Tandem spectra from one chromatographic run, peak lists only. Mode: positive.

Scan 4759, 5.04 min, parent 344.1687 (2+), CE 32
> 56.050 , 11
> 70.066 , 38
> 72.081 , 35
> 82.065 , 18
> 84.045 , 77
> 86.096 , 15
> 98.097 , 86
> 102.055 , 59
> 110.058 , 41
> 110.074 , 14
> 112.087 , 28
> 128.070 , 38
> 130.050 , 25
> 148.060 , 21
> 157.110 , 15
> 181.135 , 38
> 201.123 , 27
> 209.128 , 70
> 227.139 , 73
> 239.150 , 19
> 241.079 , 12
> 241.129 , 14
> 255.135 , 16
> 261.638 , 10
> 270.640 , 20
> 279.648 , 31
> 301.129 , 10
> 304.165 , 12
> 344.165 , 82
> 393.222 , 20
> 415.193 , 23
> 416.179 , 18
> 433.205 , 100
> 434.208 , 23
> 494.265 , 13
> 522.271 , 17

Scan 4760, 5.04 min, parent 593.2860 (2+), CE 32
> 84.044 , 5
> 86.096 , 6
> 87.055 , 6
> 88.039 , 7
> 110.071 , 80
> 111.075 , 9
> 127.087 , 18
> 129.103 , 4
> 141.102 , 24
> 156.077 , 5
> 169.097 , 21
> 170.101 , 5
> 186.124 , 100
> 187.130 , 20
> 214.119 , 31
> 215.124 , 8
> 225.097 , 9
> 239.152 , 8
> 243.109 , 11
> 313.187 , 5
> 486.242 , 13
> 526.270 , 5
> 540.268 , 14
> 540.766 , 9
> 583.786 , 14
> 584.279 , 18
> 584.779 , 5
> 593.288 , 62
> 756.364 , 9
> 757.365 , 16
> 871.396 , 4
> 872.390 , 12
> 942.475 , 6
> 970.471 , 5
> 971.463 , 19
> 972.464 , 6

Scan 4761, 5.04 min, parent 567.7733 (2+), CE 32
> 84.044 , 4
> 125.071 , 5
> 143.081 , 4
> 173.092 , 9
> 183.076 , 5
> 474.231 , 11
> 489.239 , 14
> 489.736 , 5
> 530.773 , 24
> 531.274 , 11
> 545.778 , 100
> 546.280 , 49
> 567.779 , 6

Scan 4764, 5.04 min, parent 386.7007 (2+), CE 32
> 70.065 , 9
> 84.045 , 7
> 86.096 , 8
> 102.055 , 5
> 110.060 , 7
> 112.087 , 5
> 128.071 , 9
> 166.114 , 6
> 175.119 , 4
> 222.656 , 9
> 230.635 , 8
> 286.643 , 6
> 287.178 , 14
> 308.164 , 41
> 308.665 , 8
> 343.186 , 6
> 356.193 , 4
> 364.706 , 100
> 365.208 , 30

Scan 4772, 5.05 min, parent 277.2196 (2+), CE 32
> 54.902 , 16
> 70.065 , 27
> 84.080 , 18
> 84.960 , 19
> 105.524 , 19
> 110.071 , 47
> 112.112 , 24
> 124.991 , 31
> 125.133 , 19
> 128.113 , 22
> 129.138 , 25
> 143.001 , 31
> 146.061 , 22
> 185.108 , 34
> 188.071 , 63
> 190.872 , 22
> 203.226 , 20
> 208.880 , 21
> 215.711 , 21
> 218.867 , 75
> 231.112 , 100
> 235.171 , 47
> 248.992 , 27
> 262.885 , 21
> 262.982 , 28
> 302.781 , 28
> 500.167 , 18

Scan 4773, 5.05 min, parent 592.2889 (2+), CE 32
> 87.055 , 3
> 88.039 , 4
> 110.071 , 44
> 127.087 , 11
> 141.102 , 14
> 169.097 , 15
> 186.124 , 68
> 187.108 , 3
> 187.128 , 3
> 214.118 , 24
> 215.099 , 3
> 225.098 , 5
> 239.152 , 6
> 241.128 , 3
> 243.109 , 9
> 249.098 , 3
> 313.184 , 3
> 485.732 , 7
> 486.254 , 6
> 514.267 , 3
> 539.768 , 9
> 540.267 , 9
> 548.776 , 3
> 583.287 , 10
> 583.779 , 10
> 592.290 , 100
> 756.364 , 15
> 757.371 , 4
> 871.393 , 10
> 872.420 , 3
> 941.467 , 5
> 970.458 , 14
> 971.452 , 6

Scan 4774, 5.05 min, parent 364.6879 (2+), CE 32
> 70.065 , 100
> 86.097 , 5
> 87.055 , 16
> 88.039 , 12
> 112.087 , 6
> 229.155 , 23
> 290.628 , 5
> 308.163 , 5
> 341.682 , 5
> 386.178 , 9
> 441.189 , 5
> 466.168 , 7
> 472.225 , 5
> 483.194 , 11
> 499.299 , 5
> 500.220 , 30
> 501.219 , 9

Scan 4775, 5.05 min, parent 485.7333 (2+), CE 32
> 72.081 , 40
> 110.071 , 86
> 164.118 , 5
> 187.108 , 8
> 215.103 , 6
> 225.097 , 5
> 239.151 , 11
> 243.109 , 6
> 256.177 , 4
> 312.167 , 14
> 326.164 , 8
> 335.170 , 6
> 357.226 , 4
> 369.680 , 16
> 370.180 , 6
> 378.686 , 49
> 379.186 , 13
> 419.214 , 22
> 419.717 , 7
> 433.212 , 15
> 433.713 , 5
> 442.215 , 6
> 476.728 , 16
> 477.229 , 7
> 485.733 , 100
> 514.263 , 10
> 728.359 , 7

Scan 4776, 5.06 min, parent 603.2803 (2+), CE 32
> 84.045 , 1
> 84.081 , 1
> 87.055 , 1
> 102.055 , 1
> 110.071 , 11
> 127.087 , 2
> 128.033 , 1
> 129.102 , 1
> 141.102 , 2
> 150.805 , 1
> 169.097 , 2
> 186.124 , 10
> 214.119 , 3
> 239.151 , 1
> 243.108 , 1
> 265.092 , 2
> 378.213 , 2
> 394.140 , 1
> 450.196 , 5
> 468.229 , 2
> 482.230 , 4
> 482.730 , 2
> 491.233 , 3
> 491.735 , 1
> 536.761 , 6
> 537.265 , 2
> 542.248 , 1
> 550.762 , 7
> 551.259 , 5
> 559.766 , 2
> 560.271 , 1
> 594.279 , 4
> 594.769 , 7
> 595.258 , 3
> 603.281 , 100
> 756.371 , 3

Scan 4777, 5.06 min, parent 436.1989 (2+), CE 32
> 70.065 , 7
> 72.081 , 7
> 110.071 , 94
> 112.087 , 4
> 187.108 , 18
> 239.151 , 6
> 241.130 , 4
> 243.108 , 4
> 312.165 , 9
> 326.164 , 5
> 369.680 , 35
> 370.180 , 13
> 378.686 , 20
> 379.186 , 6
> 383.678 , 17
> 384.176 , 5
> 392.682 , 9
> 427.194 , 20
> 427.694 , 8
> 436.199 , 100
> 486.265 , 6
> 514.265 , 5
> 601.290 , 6
> 629.291 , 12

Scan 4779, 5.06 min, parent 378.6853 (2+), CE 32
> 70.065 , 5
> 72.081 , 27
> 84.045 , 6
> 102.055 , 6
> 110.071 , 100
> 156.077 , 9
> 186.125 , 6
> 239.151 , 16
> 241.130 , 4
> 256.176 , 7
> 312.167 , 46
> 312.667 , 11
> 326.164 , 20
> 326.666 , 6
> 335.168 , 14
> 361.173 , 4
> 369.681 , 26
> 370.178 , 11
> 378.682 , 82
> 385.218 , 5
> 486.267 , 9
> 514.264 , 13

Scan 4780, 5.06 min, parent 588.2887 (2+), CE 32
> 84.044 , 2
> 86.096 , 2
> 102.055 , 2
> 110.072 , 3
> 112.087 , 2
> 115.087 , 1
> 126.055 , 2
> 129.067 , 2
> 147.079 , 2
> 153.066 , 2
> 157.061 , 1
> 166.114 , 2
> 171.077 , 3
> 175.119 , 2
> 181.061 , 1
> 199.072 , 1
> 203.102 , 1
> 222.656 , 3
> 240.099 , 1
> 241.081 , 1
> 271.181 , 1
> 287.177 , 2
> 288.205 , 1
> 314.195 , 1
> 427.279 , 1
> 456.171 , 1
> 522.740 , 2
> 531.746 , 18
> 532.245 , 8
> 554.262 , 1
> 556.315 , 2
> 579.272 , 2
> 579.781 , 1
> 588.287 , 100
> 685.363 , 2
> 786.411 , 1

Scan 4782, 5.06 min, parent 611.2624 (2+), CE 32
> 86.096 , 13
> 101.071 , 3
> 110.071 , 21
> 129.102 , 8
> 141.103 , 2
> 157.097 , 3
> 169.097 , 2
> 186.124 , 8
> 214.119 , 2
> 216.098 , 3
> 306.118 , 2
> 331.647 , 2
> 340.158 , 9
> 351.135 , 4
> 361.169 , 9
> 394.161 , 2
> 537.235 , 3
> 537.929 , 2
> 538.260 , 2
> 544.742 , 3
> 558.741 , 5
> 559.240 , 3
> 567.266 , 2
> 567.755 , 3
> 572.944 , 13
> 573.271 , 10
> 573.603 , 5
> 593.745 , 3
> 596.258 , 3
> 602.263 , 11
> 602.754 , 15
> 603.254 , 5
> 611.265 , 100
> 679.302 , 2
> 810.387 , 4
> 858.916 , 2

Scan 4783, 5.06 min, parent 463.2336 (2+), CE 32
> 70.066 , 20
> 72.081 , 21
> 74.060 , 14
> 84.044 , 13
> 84.081 , 22
> 86.097 , 20
> 102.056 , 7
> 110.071 , 60
> 129.103 , 14
> 170.733 , 6
> 178.538 , 6
> 190.392 , 7
> 201.123 , 10
> 203.103 , 16
> 302.780 , 10
> 315.366 , 6
> 454.222 , 9
> 463.233 , 100
> 643.528 , 7
> 695.358 , 10

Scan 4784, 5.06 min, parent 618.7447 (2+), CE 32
> 86.096 , 18
> 110.071 , 100
> 112.088 , 10
> 127.087 , 22
> 129.103 , 15
> 141.103 , 23
> 169.098 , 20
> 186.124 , 88
> 214.118 , 36
> 215.630 , 10
> 221.104 , 13
> 239.155 , 12
> 293.032 , 10
> 322.082 , 11
> 410.138 , 9
> 442.191 , 17
> 448.676 , 10
> 455.194 , 13
> 482.153 , 16
> 512.702 , 14
> 544.223 , 19
> 552.734 , 27
> 558.717 , 11
> 565.745 , 19
> 566.223 , 24
> 566.716 , 36
> 579.229 , 20
> 581.206 , 11
> 587.743 , 41
> 588.243 , 28
> 596.735 , 10
> 603.728 , 10
> 609.733 , 18
> 610.240 , 69
> 657.293 , 13
> 883.349 , 9

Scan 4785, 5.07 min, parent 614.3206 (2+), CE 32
> 86.096 , 21
> 110.071 , 47
> 129.103 , 69
> 141.102 , 15
> 148.061 , 12
> 157.098 , 16
> 185.092 , 38
> 186.124 , 49
> 214.118 , 13
> 235.093 , 27
> 240.134 , 18
> 255.109 , 12
> 332.145 , 100
> 333.150 , 9
> 445.230 , 15
> 450.197 , 25
> 532.277 , 15
> 553.235 , 10
> 561.749 , 19
> 562.246 , 13
> 569.298 , 10
> 587.226 , 9
> 592.821 , 59
> 593.313 , 35
> 596.237 , 12
> 596.758 , 15
> 605.265 , 34
> 605.795 , 56
> 606.299 , 23
> 705.340 , 9
> 740.401 , 17
> 835.472 , 11
> 853.485 , 16
> 879.462 , 15
> 896.513 , 26
> 897.497 , 10

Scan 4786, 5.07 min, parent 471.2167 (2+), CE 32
> 70.065 , 100
> 72.081 , 24
> 84.044 , 73
> 84.081 , 52
> 86.096 , 16
> 89.071 , 13
> 101.071 , 44
> 102.055 , 11
> 110.072 , 59
> 129.102 , 45
> 130.086 , 11
> 136.075 , 30
> 167.090 , 11
> 195.087 , 16
> 200.104 , 13
> 239.151 , 74
> 254.175 , 13
> 256.177 , 53
> 261.157 , 12
> 268.173 , 14
> 276.685 , 18
> 332.199 , 13
> 341.267 , 11
> 369.260 , 60
> 462.988 , 25
> 493.742 , 12
> 502.743 , 12
> 535.336 , 23
> 553.344 , 17
> 557.761 , 13
> 558.261 , 28
> 566.773 , 16
> 602.291 , 42
> 602.788 , 11
> 657.808 , 12
> 681.408 , 13

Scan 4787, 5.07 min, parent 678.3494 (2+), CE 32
> 102.056 , 6
> 110.071 , 37
> 129.102 , 43
> 130.049 , 8
> 147.077 , 6
> 156.078 , 11
> 197.802 , 5
> 201.124 , 17
> 227.468 , 5
> 229.120 , 5
> 278.154 , 5
> 302.767 , 9
> 332.142 , 9
> 404.210 , 5
> 434.261 , 6
> 562.301 , 6
> 613.827 , 28
> 614.323 , 9
> 658.362 , 9
> 668.827 , 7
> 669.347 , 19
> 670.335 , 7
> 673.079 , 20
> 673.333 , 20
> 673.568 , 7
> 678.353 , 100
> 1045.456 , 7
> 1089.140 , 7

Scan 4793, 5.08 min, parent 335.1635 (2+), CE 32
> 70.065 , 7
> 72.081 , 34
> 84.044 , 4
> 102.055 , 6
> 110.071 , 100
> 111.075 , 4
> 112.087 , 6
> 142.098 , 4
> 156.077 , 58
> 239.151 , 24
> 241.130 , 8
> 249.099 , 4
> 256.176 , 9
> 267.108 , 5
> 312.167 , 20
> 312.667 , 5
> 326.164 , 6
> 326.658 , 6
> 357.225 , 7
> 385.221 , 8
> 486.266 , 14
> 514.261 , 14

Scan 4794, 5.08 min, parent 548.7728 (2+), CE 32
> 88.040 , 6
> 110.071 , 26
> 127.087 , 14
> 141.102 , 20
> 156.077 , 33
> 169.097 , 20
> 186.124 , 100
> 187.108 , 5
> 214.119 , 34
> 215.099 , 4
> 239.151 , 9
> 313.190 , 4
> 335.170 , 6
> 442.217 , 14
> 442.720 , 6
> 496.745 , 5
> 532.271 , 12
> 540.265 , 9
> 548.772 , 93
> 647.296 , 4
> 669.329 , 23
> 670.337 , 5
> 746.372 , 4
> 784.358 , 18
> 785.366 , 6
> 883.427 , 27
> 884.434 , 9
> 941.461 , 5

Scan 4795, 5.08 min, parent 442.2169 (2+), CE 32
> 70.065 , 3
> 72.081 , 56
> 110.071 , 53
> 112.087 , 4
> 156.077 , 46
> 169.097 , 4
> 187.108 , 11
> 215.103 , 7
> 239.151 , 8
> 241.130 , 4
> 249.098 , 3
> 256.176 , 4
> 267.108 , 5
> 285.119 , 3
> 312.166 , 5
> 326.167 , 3
> 335.169 , 63
> 335.671 , 15
> 357.224 , 3
> 385.219 , 3
> 392.682 , 5
> 419.215 , 5
> 433.211 , 4
> 442.217 , 100
> 486.266 , 8
> 514.262 , 7
> 532.271 , 4
> 599.315 , 3
> 669.329 , 4
> 728.359 , 5
> 784.356 , 4

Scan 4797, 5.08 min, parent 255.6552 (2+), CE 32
> 83.060 , 9
> 84.045 , 27
> 86.097 , 44
> 110.071 , 54
> 129.065 , 4
> 156.077 , 100
> 157.079 , 4
> 191.627 , 5
> 196.145 , 18
> 197.128 , 32
> 223.647 , 9
> 224.140 , 12
> 246.650 , 43
> 247.150 , 14
> 251.151 , 10
> 269.161 , 30

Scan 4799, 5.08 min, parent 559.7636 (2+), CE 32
> 110.071 , 9
> 127.087 , 2
> 141.102 , 2
> 156.077 , 4
> 169.097 , 2
> 178.060 , 2
> 186.124 , 9
> 214.118 , 3
> 239.152 , 2
> 378.211 , 2
> 426.711 , 4
> 450.196 , 6
> 482.225 , 2
> 482.723 , 4
> 483.220 , 1
> 491.234 , 36
> 491.736 , 15
> 532.274 , 4
> 551.252 , 5
> 551.758 , 2
> 559.765 , 100
> 669.332 , 3
> 959.478 , 2

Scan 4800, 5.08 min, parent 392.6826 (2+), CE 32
> 70.065 , 5
> 72.081 , 11
> 88.039 , 4
> 102.055 , 4
> 110.071 , 72
> 112.087 , 5
> 115.087 , 3
> 127.087 , 3
> 156.077 , 46
> 187.108 , 19
> 239.152 , 6
> 241.129 , 6
> 249.096 , 3
> 267.110 , 4
> 312.167 , 4
> 335.170 , 31
> 335.670 , 9
> 369.680 , 7
> 370.180 , 4
> 371.204 , 4
> 383.679 , 3
> 384.169 , 3
> 392.683 , 100
> 486.269 , 5
> 500.247 , 4
> 514.263 , 4
> 601.296 , 3
> 629.291 , 5

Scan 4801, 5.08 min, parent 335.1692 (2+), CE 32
> 70.065 , 4
> 72.081 , 22
> 84.045 , 3
> 102.055 , 3
> 110.071 , 70
> 112.087 , 4
> 142.098 , 3
> 156.077 , 40
> 239.151 , 18
> 241.131 , 6
> 256.176 , 7
> 267.108 , 4
> 312.166 , 13
> 312.669 , 4
> 326.167 , 5
> 326.660 , 3
> 335.170 , 100
> 357.224 , 5
> 385.222 , 6
> 486.268 , 11
> 514.263 , 11

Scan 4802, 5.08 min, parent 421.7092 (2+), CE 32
> 70.029 , 4
> 70.065 , 100
> 84.045 , 17
> 86.097 , 5
> 87.055 , 24
> 88.039 , 12
> 98.024 , 4
> 112.087 , 5
> 129.066 , 21
> 136.076 , 16
> 165.055 , 11
> 182.081 , 29
> 184.072 , 8
> 195.078 , 7
> 212.066 , 6
> 212.105 , 11
> 229.095 , 5
> 229.154 , 33
> 240.099 , 23
> 247.106 , 4
> 293.113 , 5
> 339.134 , 4
> 390.195 , 4
> 396.170 , 5
> 398.709 , 5
> 404.685 , 5
> 413.196 , 6
> 421.707 , 5
> 499.297 , 5
> 500.216 , 4
> 580.214 , 8
> 597.240 , 9
> 614.279 , 21
> 615.263 , 5

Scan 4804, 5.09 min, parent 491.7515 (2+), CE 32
> 70.065 , 3
> 72.081 , 77
> 110.071 , 27
> 156.077 , 31
> 171.149 , 38
> 187.108 , 7
> 199.144 , 10
> 215.103 , 3
> 239.151 , 6
> 241.130 , 3
> 249.098 , 3
> 267.107 , 4
> 285.118 , 3
> 314.170 , 4
> 335.170 , 14
> 335.671 , 3
> 392.683 , 5
> 442.217 , 9
> 442.721 , 3
> 486.266 , 4
> 491.751 , 100
> 514.260 , 3
> 532.271 , 7
> 647.298 , 5
> 669.333 , 10
> 784.359 , 21
> 785.364 , 6
> 827.433 , 5
> 883.434 , 3

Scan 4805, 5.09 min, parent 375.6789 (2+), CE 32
> 70.029 , 4
> 70.065 , 18
> 72.081 , 23
> 75.927 , 3
> 84.080 , 7
> 86.096 , 9
> 88.039 , 6
> 110.071 , 50
> 112.087 , 8
> 115.086 , 4
> 127.087 , 11
> 136.076 , 5
> 156.077 , 11
> 186.125 , 8
> 195.026 , 4
> 221.105 , 5
> 229.157 , 5
> 233.588 , 4
> 302.788 , 6
> 317.239 , 4
> 319.133 , 17
> 353.174 , 4
> 367.172 , 5
> 375.678 , 100
> 378.682 , 5
> 386.177 , 5
> 436.196 , 4

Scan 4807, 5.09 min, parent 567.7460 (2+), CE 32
> 110.071 , 25
> 127.087 , 3
> 141.102 , 3
> 156.077 , 9
> 186.124 , 9
> 214.118 , 3
> 239.151 , 3
> 331.646 , 8
> 332.146 , 2
> 340.158 , 20
> 340.659 , 5
> 350.104 , 3
> 351.134 , 5
> 352.158 , 2
> 352.656 , 4
> 361.169 , 18
> 361.669 , 6
> 370.175 , 2
> 377.151 , 3
> 390.107 , 3
> 394.174 , 4
> 396.152 , 5
> 425.692 , 4
> 434.694 , 3
> 490.209 , 7
> 490.708 , 5
> 499.217 , 17
> 499.718 , 7
> 537.234 , 3
> 545.778 , 6
> 546.278 , 3
> 558.741 , 11
> 559.237 , 14
> 559.734 , 4
> 567.747 , 100
> 679.302 , 3

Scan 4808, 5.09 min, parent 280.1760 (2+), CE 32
> 72.081 , 78
> 84.045 , 7
> 84.081 , 26
> 86.097 , 26
> 90.055 , 100
> 104.108 , 9
> 120.082 , 31
> 129.102 , 40
> 135.589 , 6
> 138.129 , 6
> 163.115 , 6
> 166.087 , 12
> 183.150 , 15
> 196.005 , 6
> 206.152 , 17
> 212.649 , 39
> 213.155 , 7
> 221.020 , 11
> 222.123 , 17
> 235.108 , 13
> 240.133 , 33
> 258.143 , 11
> 263.003 , 6
> 270.180 , 6
> 283.032 , 12
> 294.184 , 11
> 299.062 , 64
> 302.759 , 7
> 335.204 , 29
> 339.204 , 12
> 353.218 , 41
> 354.221 , 9
> 371.228 , 8
> 424.288 , 14
> 452.287 , 24
> 453.283 , 8

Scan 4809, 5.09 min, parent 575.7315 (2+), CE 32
> 84.044 , 7
> 84.081 , 7
> 110.072 , 65
> 112.087 , 15
> 127.086 , 12
> 129.103 , 11
> 141.102 , 18
> 156.077 , 31
> 169.097 , 21
> 186.124 , 66
> 214.119 , 25
> 223.119 , 7
> 277.039 , 7
> 295.050 , 10
> 369.159 , 9
> 406.079 , 8
> 410.148 , 8
> 425.126 , 7
> 433.681 , 6
> 469.177 , 9
> 482.137 , 9
> 484.204 , 10
> 517.225 , 10
> 523.723 , 26
> 524.223 , 17
> 531.227 , 12
> 544.730 , 6
> 553.231 , 27
> 553.733 , 18
> 566.731 , 18
> 567.220 , 15
> 570.264 , 10
> 575.732 , 100
> 581.206 , 8
> 838.272 , 6
> 937.348 , 9

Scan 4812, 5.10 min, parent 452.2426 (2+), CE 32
> 70.065 , 7
> 72.081 , 17
> 74.060 , 7
> 84.045 , 17
> 84.081 , 29
> 86.097 , 52
> 88.039 , 7
> 110.071 , 70
> 129.103 , 43
> 130.050 , 11
> 141.102 , 8
> 147.077 , 12
> 156.102 , 9
> 183.115 , 8
> 201.123 , 100
> 203.101 , 11
> 229.117 , 12
> 234.109 , 6
> 253.860 , 6
> 266.160 , 7
> 302.801 , 6
> 354.419 , 7
> 415.222 , 12
> 446.896 , 7
> 471.758 , 7
> 564.806 , 57
> 565.317 , 7
> 803.951 , 6

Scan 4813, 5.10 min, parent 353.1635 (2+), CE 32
> 57.159 , 40
> 62.888 , 51
> 74.060 , 49
> 84.081 , 53
> 86.097 , 47
> 105.067 , 44
> 110.071 , 100
> 177.059 , 50
> 402.182 , 46
> 644.828 , 53

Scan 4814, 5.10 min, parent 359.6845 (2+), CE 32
> 55.055 , 10
> 56.050 , 9
> 72.081 , 100
> 74.060 , 22
> 76.039 , 10
> 84.045 , 44
> 84.081 , 26
> 86.096 , 20
> 88.039 , 12
> 99.092 , 10
> 101.071 , 10
> 102.055 , 19
> 110.072 , 88
> 127.086 , 14
> 129.102 , 34
> 130.050 , 11
> 141.102 , 10
> 147.077 , 33
> 148.060 , 15
> 152.072 , 24
> 156.077 , 45
> 168.113 , 8
> 169.096 , 10
> 185.092 , 11
> 187.108 , 11
> 203.102 , 22
> 240.139 , 8
> 251.138 , 15
> 272.179 , 10
> 307.698 , 8
> 331.498 , 16
> 335.170 , 64
> 354.834 , 36
> 392.684 , 59
> 442.217 , 22
> 487.325 , 13

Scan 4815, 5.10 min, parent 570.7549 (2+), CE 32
> 83.060 , 3
> 84.044 , 11
> 84.081 , 8
> 86.096 , 9
> 101.071 , 4
> 110.071 , 46
> 129.102 , 8
> 136.076 , 14
> 156.078 , 5
> 178.060 , 7
> 182.081 , 4
> 186.125 , 3
> 201.124 , 17
> 209.141 , 4
> 229.120 , 5
> 237.125 , 9
> 253.091 , 3
> 307.101 , 3
> 344.142 , 3
> 352.190 , 5
> 364.179 , 3
> 378.212 , 5
> 433.204 , 6
> 437.704 , 4
> 450.194 , 7
> 493.219 , 7
> 493.717 , 5
> 502.229 , 21
> 502.729 , 9
> 560.755 , 3
> 561.754 , 9
> 562.249 , 12
> 562.742 , 3
> 570.756 , 100
> 663.335 , 5
> 705.364 , 3

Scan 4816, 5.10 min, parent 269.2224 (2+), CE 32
> 58.065 , 22
> 70.065 , 7
> 77.256 , 6
> 81.070 , 50
> 84.081 , 35
> 95.085 , 8
> 98.096 , 13
> 99.081 , 35
> 110.071 , 12
> 112.112 , 51
> 120.618 , 6
> 129.139 , 18
> 146.835 , 6
> 156.078 , 25
> 157.811 , 6
> 174.139 , 8
> 182.058 , 6
> 191.787 , 6
> 202.667 , 18
> 210.051 , 15
> 211.184 , 8
> 214.171 , 7
> 221.154 , 6
> 242.700 , 14
> 251.207 , 14
> 251.703 , 33
> 260.216 , 53
> 260.711 , 74
> 261.211 , 17
> 269.220 , 100
> 293.223 , 7
> 326.487 , 6
> 409.306 , 17
> 421.346 , 12

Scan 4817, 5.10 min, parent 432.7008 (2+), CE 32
> 70.065 , 10
> 72.081 , 10
> 84.044 , 3
> 86.096 , 9
> 87.055 , 10
> 88.039 , 4
> 110.072 , 20
> 112.087 , 2
> 124.040 , 3
> 141.102 , 2
> 145.060 , 3
> 156.077 , 3
> 159.076 , 3
> 170.044 , 6
> 183.113 , 2
> 186.087 , 2
> 187.072 , 10
> 187.106 , 2
> 201.124 , 29
> 204.099 , 18
> 211.110 , 2
> 229.115 , 8
> 229.161 , 2
> 326.163 , 4
> 343.161 , 3
> 344.140 , 7
> 366.102 , 3
> 367.645 , 2
> 376.158 , 16
> 415.675 , 2
> 419.215 , 3
> 424.186 , 6
> 424.689 , 3
> 432.700 , 100
> 499.296 , 4
> 842.412 , 2

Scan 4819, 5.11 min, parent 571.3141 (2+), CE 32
> 84.044 , 20
> 84.081 , 17
> 86.097 , 18
> 93.045 , 5
> 101.072 , 10
> 110.072 , 100
> 129.102 , 20
> 136.075 , 29
> 147.077 , 5
> 165.056 , 5
> 178.061 , 10
> 182.083 , 5
> 201.124 , 26
> 209.141 , 9
> 229.119 , 7
> 236.138 , 6
> 237.127 , 18
> 253.094 , 6
> 344.147 , 6
> 378.216 , 8
> 402.178 , 5
> 437.708 , 5
> 450.200 , 10
> 457.257 , 5
> 493.223 , 8
> 493.717 , 12
> 502.226 , 27
> 502.735 , 17
> 504.733 , 5
> 554.238 , 5
> 560.753 , 5
> 561.745 , 14
> 562.257 , 20
> 562.784 , 10
> 663.347 , 8
> 705.367 , 5

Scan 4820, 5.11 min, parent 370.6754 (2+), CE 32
> 55.055 , 17
> 70.066 , 20
> 72.081 , 100
> 78.616 , 14
> 84.045 , 44
> 84.081 , 28
> 86.096 , 44
> 87.055 , 18
> 101.070 , 17
> 110.071 , 75
> 129.102 , 36
> 130.049 , 27
> 147.079 , 15
> 156.077 , 35
> 157.691 , 16
> 168.886 , 13
> 185.165 , 16
> 186.124 , 29
> 206.104 , 28
> 251.140 , 18
> 258.204 , 16
> 310.123 , 19
> 359.504 , 34
> 399.694 , 26
> 438.286 , 16
> 528.185 , 38
> 641.281 , 17
> 650.870 , 15

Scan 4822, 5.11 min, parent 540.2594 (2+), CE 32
> 83.060 , 7
> 84.044 , 39
> 84.081 , 26
> 86.096 , 39
> 88.039 , 15
> 100.075 , 5
> 101.071 , 16
> 102.055 , 13
> 105.066 , 17
> 110.072 , 100
> 129.102 , 31
> 130.049 , 11
> 136.075 , 27
> 147.077 , 10
> 152.070 , 7
> 156.078 , 31
> 169.097 , 6
> 181.061 , 8
> 185.166 , 13
> 187.108 , 7
> 201.122 , 8
> 216.098 , 10
> 217.102 , 8
> 226.116 , 7
> 335.166 , 10
> 496.740 , 22
> 497.240 , 9
> 529.270 , 7
> 532.255 , 8
> 641.662 , 11

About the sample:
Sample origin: Homo sapiens
Acquired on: Thermo Q Exactive HF-X Orbitrap
Birth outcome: Not-live birth
Clinical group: normal semen quality
Material: seminal plasma
This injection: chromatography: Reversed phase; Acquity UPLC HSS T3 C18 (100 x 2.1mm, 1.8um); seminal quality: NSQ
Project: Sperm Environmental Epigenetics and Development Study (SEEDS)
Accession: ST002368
